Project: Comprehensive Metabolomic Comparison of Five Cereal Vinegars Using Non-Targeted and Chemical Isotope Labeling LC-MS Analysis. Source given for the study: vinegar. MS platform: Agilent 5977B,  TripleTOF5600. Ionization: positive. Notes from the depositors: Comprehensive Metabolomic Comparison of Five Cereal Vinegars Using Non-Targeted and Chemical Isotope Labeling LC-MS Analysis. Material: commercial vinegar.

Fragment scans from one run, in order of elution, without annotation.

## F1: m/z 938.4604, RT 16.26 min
938.4608;1.00, 930.0365;0.06, 930.0106;0.06, 920.4487;0.06,
920.3439;0.06, 710.3153;0.79, 710.2489;0.04, 692.3273;0.03,
682.3576;0.08, 682.3149;0.32, 682.2769;0.05, 602.3315;0.08,
563.2501;0.21, 545.2387;0.08, 517.2070;0.04, 492.2191;0.04,
473.2651;0.23, 466.2022;0.16, 466.1827;0.14, 456.2213;0.04,
448.1892;0.04, 355.1632;0.10, 337.1510;0.21, 258.1077;0.11,
241.0889;0.06, 229.1597;0.07, 217.1298;0.04, 120.0828;0.03

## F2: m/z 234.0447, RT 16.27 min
216.1162;0.20, 198.1157;0.34, 188.1417;0.10, 173.0849;0.05,
155.0672;0.26, 133.9920;1.00, 115.9541;0.04, 105.0699;0.18,
91.0518;0.03, 84.0908;0.03, 77.0407;0.29

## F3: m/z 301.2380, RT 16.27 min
283.2278;0.31, 283.2112;0.10, 242.0953;0.57, 241.0899;1.00,
226.0715;0.09, 187.1249;0.34, 170.1012;0.08, 169.0664;0.32,
119.0873;0.20, 97.0636;0.06, 91.0572;0.06, 70.0639;0.05,
69.0734;0.20

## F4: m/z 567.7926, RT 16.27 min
549.2740;0.20, 360.1917;1.00, 355.1597;0.41, 280.1581;0.11,
263.1479;0.44, 227.1010;0.34, 209.1006;0.03, 209.0853;0.19,
199.1071;0.03, 181.0897;0.17, 86.0998;0.06, 84.0416;0.12,
72.0816;0.12, 70.0698;0.02

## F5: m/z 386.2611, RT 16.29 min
386.2667;0.94, 368.2210;0.92, 350.2741;0.90, 245.1918;0.19,
197.0821;0.34, 184.0747;0.16, 183.1081;0.32, 182.1202;0.32,
149.0610;0.29, 147.1135;0.29, 114.0948;0.26, 86.0985;1.00,
84.0462;0.44, 72.0852;0.61, 70.0728;0.40

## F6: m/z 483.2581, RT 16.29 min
465.2542;0.52, 465.1585;0.35, 437.1542;0.50, 318.1742;1.00,
257.1342;0.39, 205.0961;0.11, 205.0876;0.34, 177.0976;0.91,
120.0804;0.70, 98.9807;0.08, 86.1037;0.15, 86.0944;0.82

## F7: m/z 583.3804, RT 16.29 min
583.3839;0.50, 565.2393;0.04, 537.1909;0.04, 355.2267;0.31,
341.0504;0.09, 331.1082;0.03, 311.1980;0.12, 242.1557;0.13,
242.1422;0.15, 241.1229;0.03, 229.1528;1.00, 214.1584;0.15,
136.0710;0.08, 131.0874;0.02, 86.0970;0.18, 70.0669;0.07

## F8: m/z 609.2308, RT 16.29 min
591.3765;0.38, 591.2598;0.13, 563.2246;0.37, 561.2135;0.12,
491.1959;0.46, 412.1603;0.53, 412.1404;1.00, 401.1707;0.42,
401.1534;0.31, 383.1624;0.10, 367.1346;0.10, 339.1921;0.29,
227.0338;0.23, 159.0356;0.33, 136.0816;0.06, 86.1028;0.10

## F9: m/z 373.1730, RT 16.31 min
357.0750;0.82, 357.0634;0.66, 337.2262;0.13, 283.0475;0.41,
281.0554;0.15, 281.0411;0.15, 280.9619;0.09, 270.9768;0.20,
268.9959;1.00, 268.1761;0.17, 268.0079;0.11, 267.0164;0.31,
267.0020;0.46, 252.9703;0.54, 252.9530;0.17, 250.9791;0.46,
248.9943;0.17, 234.0308;0.11, 226.1045;0.20, 224.9376;0.10,
222.9348;0.13, 209.0297;0.35, 192.9760;0.15, 167.0628;0.10,
149.0446;0.15, 75.0421;0.17, 74.0480;0.09, 73.0470;0.33

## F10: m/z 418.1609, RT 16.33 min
418.1665;0.23, 400.3327;0.15, 400.2212;0.23, 400.1492;0.30,
308.1372;0.20, 266.0851;0.12, 264.0999;0.12, 259.0988;0.12,
221.0732;0.23, 213.1267;0.22, 210.0946;0.41, 209.0894;0.11,
204.0880;0.22, 203.0731;0.22, 195.0547;0.11, 191.0722;0.10,
181.0520;0.51, 181.0406;0.15, 179.0675;0.28, 169.0813;0.15,
168.0781;0.20, 167.0695;1.00, 161.0595;0.36, 143.0416;0.14,
133.0685;0.17, 132.0595;0.17, 131.0421;0.13, 70.0681;0.13

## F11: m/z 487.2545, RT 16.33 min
293.1011;0.04, 231.1156;0.11, 229.1527;1.00, 225.1276;0.02,
225.1156;0.02, 183.1434;0.02, 180.0805;0.03, 120.0810;0.10,
86.0980;0.02, 84.0481;0.02, 70.0673;0.17

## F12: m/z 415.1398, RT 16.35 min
397.2999;0.52, 379.2957;0.46, 355.1094;0.49, 332.0935;0.19,
315.1004;0.37, 286.1480;0.35, 279.0995;0.18, 235.0903;0.76,
215.0831;1.00, 207.0662;0.38, 203.0704;0.30, 195.0650;0.40,
181.0487;0.64, 167.0631;0.41, 115.0577;0.06, 98.0589;0.05,
72.0807;0.20

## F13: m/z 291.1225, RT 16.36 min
275.1698;0.22, 249.1075;0.64, 249.0940;0.14, 231.0969;1.00,
217.1630;0.18, 189.0564;0.25, 187.0794;0.39, 171.0402;0.16,
170.0719;0.62, 169.0667;0.23, 160.0526;0.15, 159.0829;0.47,
157.0607;0.15, 156.0589;0.49, 153.0658;0.28, 149.9553;0.24,
148.0906;0.15, 146.0711;0.36, 145.1022;0.14, 144.0474;0.48,
142.0766;0.25, 141.0659;0.76, 133.0728;0.16, 129.0732;0.22,
128.0587;0.45, 127.0508;0.39, 116.0601;0.26, 115.0530;0.30

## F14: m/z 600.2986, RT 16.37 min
582.2977;0.26, 582.2399;0.26, 556.2794;0.37, 556.2544;1.00,
453.2162;0.23, 412.2123;0.54, 351.1646;0.40, 341.1388;0.10,
327.1422;0.10, 313.1652;0.19, 263.1350;0.17, 226.1160;0.08,
138.0924;0.19, 121.0643;0.29, 70.0683;0.31

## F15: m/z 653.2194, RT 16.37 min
653.2218;1.00, 635.3260;0.01, 623.1931;0.02, 587.1555;0.03,
469.1051;0.03, 456.1471;0.17, 275.0836;0.02, 230.0517;0.04

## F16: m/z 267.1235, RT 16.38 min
250.9651;0.08, 203.0294;0.08, 195.0682;0.13, 177.0544;1.00,
161.0629;0.07, 156.8947;0.10, 149.0579;0.33, 145.0293;0.57,
135.0864;0.03, 134.0387;0.09, 118.0675;0.06, 117.0341;0.26,
108.0822;0.01, 106.0459;0.03, 105.0708;0.04, 105.0310;0.05,
91.0537;0.06, 89.0409;0.18, 89.0319;0.04, 77.0405;0.03,
73.0318;0.02, 70.0720;0.03

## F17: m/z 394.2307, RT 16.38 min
394.2342;1.00, 376.2108;0.12, 376.1556;0.03, 317.0757;0.09,
302.1207;0.09, 281.1543;0.18, 281.1366;0.04, 244.1038;0.06,
244.0940;0.12, 182.0781;0.09, 162.0943;0.03, 150.0202;0.07,
144.0856;0.06, 143.0785;0.02, 135.1143;0.03, 122.0678;0.06,
120.0864;0.03, 86.0995;0.06, 70.0709;0.07, 69.0340;0.01

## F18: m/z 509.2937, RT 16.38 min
509.2959;1.00, 491.2956;0.03, 491.2143;0.15, 479.3001;0.05,
396.2144;0.07, 396.1979;0.02, 378.2030;0.09, 350.2078;0.07,
329.1335;0.01, 283.1298;0.10, 258.1158;0.02, 237.1159;0.04,
137.0578;0.01, 86.0993;0.02

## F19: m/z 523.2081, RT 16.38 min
505.2712;0.03, 297.0430;1.00, 218.0622;0.08, 199.1853;0.19,
196.0856;0.05, 154.0914;0.02, 86.1009;0.05, 70.0682;0.18,
69.0721;0.05

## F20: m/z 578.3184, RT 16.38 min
578.3121;0.15, 542.2264;0.08, 458.2232;0.05, 302.1097;0.02,
291.1717;1.00, 194.1210;0.26, 116.0725;0.04, 72.0821;0.05,
70.0682;0.10

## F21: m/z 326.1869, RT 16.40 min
326.1892;1.00, 271.1444;0.04, 245.1261;0.12, 239.1272;0.03,
238.1334;0.11, 212.1224;0.09, 212.1100;0.01, 206.0780;0.05,
195.0841;0.06, 183.0824;0.07, 183.0742;0.02, 182.0735;0.01,
173.1378;0.02, 158.0788;0.04, 133.9939;0.01, 79.0554;0.01,
70.0692;0.03, 56.9666;0.03

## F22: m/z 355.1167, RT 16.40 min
355.1154;0.50, 296.0997;0.15, 278.1055;0.29, 271.1013;0.61,
267.0041;1.00, 266.9922;0.14, 253.0787;0.84, 251.1099;0.38,
250.9720;0.49, 249.1844;0.14, 244.1033;0.21, 239.0770;0.51,
237.0933;0.34, 235.0778;0.20, 225.0022;0.26, 219.0841;0.46,
211.0812;0.57, 211.0652;0.13, 206.9937;0.19, 195.0782;0.12,
194.0821;0.12, 187.0716;0.18, 168.0478;0.17, 165.0706;0.51,
128.0641;0.15, 95.0828;0.26, 86.0916;0.12, 73.0486;0.28

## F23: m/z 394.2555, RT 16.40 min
394.2546;1.00, 376.1530;0.04, 290.1211;0.10, 281.1444;0.51,
253.1049;0.13, 215.1256;0.06, 173.1285;0.05

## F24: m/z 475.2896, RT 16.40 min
457.1848;0.09, 411.1701;0.07, 316.1643;0.10, 291.1718;1.00,
261.1027;0.02, 217.1312;0.07, 194.1188;0.35, 141.1057;0.02,
120.0809;0.05, 110.0706;0.01, 86.0942;0.05, 70.0672;0.21

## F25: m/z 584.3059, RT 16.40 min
566.2746;0.04, 538.3167;0.11, 538.2788;0.07, 453.1938;0.02,
425.2174;0.19, 376.2221;0.54, 360.1803;0.01, 330.2214;0.03,
328.1538;0.01, 285.1785;0.01, 264.0928;0.02, 263.1295;0.09,
259.0782;0.02, 245.1347;0.07, 245.1195;0.17, 229.1541;1.00,
217.1259;0.20, 209.0882;0.01, 187.1094;0.04, 183.1491;0.06,
181.1090;0.05, 181.1007;0.06, 181.0874;0.05, 120.0791;0.12,
103.0576;0.02, 86.0995;0.02, 70.0677;0.23

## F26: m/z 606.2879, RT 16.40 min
606.2806;1.00, 604.3471;0.01, 588.2060;0.01, 562.2703;0.01,
535.2988;0.11, 493.2012;0.32, 459.2104;0.02, 396.1717;0.01,
396.1476;0.07, 378.1496;0.02, 363.2199;0.01, 350.1527;0.06,
334.2084;0.02, 230.0921;0.02, 221.1213;0.02, 86.1024;0.01

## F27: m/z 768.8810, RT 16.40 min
768.8781;0.11, 695.3828;0.84, 414.1660;0.08, 355.1667;0.15,
354.1886;0.30, 330.2150;0.07, 246.1151;0.13, 245.1143;0.38,
244.1248;1.00, 217.1349;0.18, 209.0954;0.12, 120.0796;0.04,
70.0706;0.15

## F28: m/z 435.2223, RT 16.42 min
417.1857;0.25, 389.1537;0.24, 351.2136;0.11, 306.2412;0.42,
233.1635;0.46, 227.1050;0.18, 192.1093;0.17, 192.0962;0.12,
164.1050;1.00, 146.0923;0.33, 136.1100;0.70, 131.0752;0.34,
127.0544;0.27, 124.0358;0.13, 98.9862;0.06, 96.0479;0.12

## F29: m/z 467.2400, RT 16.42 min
449.3131;0.32, 449.1247;0.64, 369.1647;0.22, 367.1466;0.58,
354.1461;0.28, 324.1436;0.27, 317.1349;0.13, 317.1161;0.27,
308.1185;0.27, 306.1387;0.40, 295.2310;0.26, 277.2101;1.00,
249.1256;0.48, 248.1007;0.48, 239.1404;0.70, 221.1282;0.45,
179.0781;0.40, 174.1299;0.30, 161.1356;0.10, 128.0705;0.26,
93.0639;0.07, 67.0569;0.49

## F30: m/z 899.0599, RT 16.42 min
890.5679;0.39, 890.5389;0.31, 882.0223;1.00, 879.4528;0.08,
351.1924;0.05, 149.0859;0.03, 147.1009;0.50, 75.0471;0.07,
73.0687;0.02
